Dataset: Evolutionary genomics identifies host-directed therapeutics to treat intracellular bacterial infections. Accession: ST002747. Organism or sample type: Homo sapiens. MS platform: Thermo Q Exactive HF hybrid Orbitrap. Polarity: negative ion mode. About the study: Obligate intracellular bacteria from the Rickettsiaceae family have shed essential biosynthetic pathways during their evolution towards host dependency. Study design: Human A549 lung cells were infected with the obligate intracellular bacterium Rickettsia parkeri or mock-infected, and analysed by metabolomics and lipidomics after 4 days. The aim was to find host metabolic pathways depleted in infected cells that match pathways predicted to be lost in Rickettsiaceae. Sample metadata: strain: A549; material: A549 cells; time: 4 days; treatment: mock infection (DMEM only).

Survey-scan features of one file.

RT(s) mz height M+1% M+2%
2 228.979 7.6e5 - -
3 232.975 8.8e5 - -
3 231.931 2.8e5 - -
22 492.109 8.3e5 - -
22 494.106 7.5e5 - -
23 273.827 1.7e6 - -
23 275.824 1.6e6 - -
23 277.821 5.3e5 - -
23 243.968 2.6e5 - -
23 222.811 2.4e5 - -
23 245.103 1.8e5 - -
23 220.814 5.0e5 - -
24 226.978 4.4e5 - -
24 227.092 7.3e5 - -
24 241.144 2.4e5 - -
25 325.184 1.8e6 21 -
25 236.096 1.6e6 - -
25 311.169 1.6e6 - -
25 339.200 1.6e6 23 -
25 265.148 1.3e6 - -
25 280.952 1.2e6 - -
25 685.999 9.9e5 - -
25 255.160 8.4e5 - -
25 497.167 7.2e5 - -
25 248.080 6.3e5 - -
25 239.129 5.1e5 - -
25 297.153 4.7e5 - -
25 252.073 4.5e5 - -
25 294.952 4.4e5 - -
25 447.134 3.3e5 - -
25 229.144 2.6e5 - -
25 227.128 2.6e5 - -
25 257.139 2.3e5 - -
25 287.150 2.2e5 - -
25 267.074 3.4e5 - -
25 357.055 3.2e5 - -
25 236.078 2.8e5 - -
25 250.145 2.2e5 - -
25 434.918 4.1e5 - -
25 227.201 3.5e5 - -
26 312.095 1.7e6 - -
26 494.970 1.7e6 - -
26 412.967 1.3e6 - -
26 345.155 1.0e6 - -
26 740.980 8.2e5 - -
26 822.983 8.1e5 - -
26 331.140 6.7e5 - -
26 403.198 5.9e5 - -
26 330.963 5.0e5 - -
26 401.181 3.8e5 - -
26 243.062 2.9e5 - -
26 273.134 2.3e5 - -
26 228.160 2.2e5 - -
26 285.134 2.2e5 - -
26 262.976 9.6e5 - -
26 480.954 4.6e5 - -
27 301.790 8.2e5 - -
27 255.123 1.8e5 - -
28 498.192 2.5e5 - -
28 488.168 2.8e5 - -
28 484.176 2.4e5 - -
28 317.124 1.9e5 - -
28 404.186 1.8e5 - -
28 552.163 1.8e5 - -
28 327.145 4.4e5 - -
28 438.170 3.6e5 - -
28 273.967 3.3e5 - -
28 241.144 2.9e5 - -
28 417.213 2.6e5 - -
28 437.239 2.4e5 - -
28 420.181 2.2e5 - -
28 359.171 2.1e5 - -
28 463.219 2.0e5 - -
28 239.067 1.9e5 - -
28 429.213 1.9e5 - -
29 221.118 6.2e5 13 -
29 351.218 6.1e5 25 -
29 374.176 4.5e5 - -
29 239.092 4.5e5 - -
29 257.103 3.0e5 - -
29 387.166 2.6e5 - -
29 335.110 2.5e5 - -
29 373.150 2.0e5 - -
29 253.144 3.2e5 - -
29 300.193 2.2e5 - -
29 507.281 2.2e5 - -
30 431.229 3.3e5 - -
30 433.208 3.0e5 - -
30 447.224 2.6e5 - -
30 491.250 2.2e5 - -
30 475.255 2.2e5 - -
30 388.191 2.1e5 - -
30 344.219 2.1e5 - -
30 371.171 2.0e5 - -
30 505.265 1.9e5 - -
30 433.244 1.9e5 - -
30 314.209 3.2e5 - -
30 255.160 1.9e5 - -
31 309.171 1.6e6 18 -
31 447.135 2.4e5 19 -
31 270.208 1.9e5 - -
32 236.105 7.7e5 14 -
32 221.154 5.4e5 18 -
32 277.144 2.3e5 - -
32 297.959 3.0e5 - -
32 269.176 2.0e5 - -
32 227.165 3.6e5 - -
32 271.192 2.3e5 - -
33 311.187 4.6e5 19 -
33 229.181 4.4e5 16 -
33 223.134 2.5e5 19 -
33 224.165 2.2e5 - -
33 313.120 3.9e5 20 -
33 502.015 1.9e5 - -
34 429.080 7.9e5 30 -
34 249.150 4.5e5 - -
35 365.118 2.2e5 23 -
36 283.192 1.9e5 - -
36 341.985 8.7e5 - -
36 285.207 3.5e5 - -
36 240.160 2.8e5 - -
37 375.242 4.1e5 21 37
37 453.259 3.2e5 24 -
37 421.268 2.5e5 - -
37 243.196 5.6e5 17 -
38 445.187 5.1e5 - -
38 241.181 3.3e5 21 -
38 512.960 1.9e5 - -
39 279.197 1.8e5 - -
40 275.165 4.0e5 24 -
40 359.184 2.2e5 - -
41 255.196 6.4e5 19 -
41 381.166 1.9e5 - -
41 505.208 7.2e5 26 -
41 489.213 5.8e5 28 -
41 481.164 4.7e5 34 34
41 491.193 4.3e5 38 -
41 257.212 2.2e5 - -
42 508.183 5.9e5 27 -
42 475.197 4.9e5 19 -
42 350.126 3.3e5 - -
42 347.151 2.3e5 - -
42 378.276 1.8e5 - -
42 416.022 4.0e5 - -
43 297.153 1.8e6 18 8
43 402.006 2.9e5 - -
44 281.212 2.9e5 24 -
44 311.975 4.0e5 - -
44 562.958 2.4e5 10 -
46 284.223 2.2e5 24 -
47 489.213 9.3e5 29 6
47 475.198 5.9e5 27 -
47 465.169 3.7e5 28 34
47 492.188 1.8e5 29 -
47 472.198 3.2e5 25 -
49 271.228 6.9e5 19 -
50 279.164 2.1e5 18 -
50 269.212 5.2e5 - -
50 619.290 4.7e5 34 9
50 393.172 2.2e5 28 -
50 309.174 1.0e6 16 -
52 343.228 2.7e5 25 -
52 235.170 2.2e5 - -
55 555.273 1.8e5 - -
55 319.228 5.2e5 - -
56 353.201 6.7e5 17 4
57 434.237 2.5e5 - -
57 512.300 3.2e5 24 -
57 526.316 3.5e5 31 -
58 479.284 6.2e5 29 -
58 498.263 5.5e5 32 6
59 421.227 9.6e5 23 4
60 407.188 2.0e5 27 -
61 397.227 3.7e5 20 -
61 321.244 2.3e5 - -
62 526.315 4.1e5 27 -
62 512.300 3.4e5 28 -
63 398.140 2.1e5 - -
64 474.263 7.0e5 31 -
64 345.244 2.6e5 26 -
64 441.253 2.1e5 28 -
64 571.289 3.5e5 22 -
65 523.287 2.0e5 - -
65 662.952 2.9e5 - -
65 597.305 5.1e5 29 -
65 298.247 1.8e5 - -
65 450.263 9.2e5 - -
65 522.284 7.9e5 - -
65 353.231 2.1e5 - -
66 388.156 5.4e5 - -
66 354.150 5.3e5 - -
66 540.295 2.9e5 - -
67 394.263 2.4e5 - -
67 554.310 4.1e5 29 -
68 584.327 6.9e5 - -
68 600.311 5.8e5 - -
68 1029.626 1.5e6 93 -
68 339.200 5.3e5 - -
68 596.327 4.5e5 - -
69 469.249 1.7e6 - -
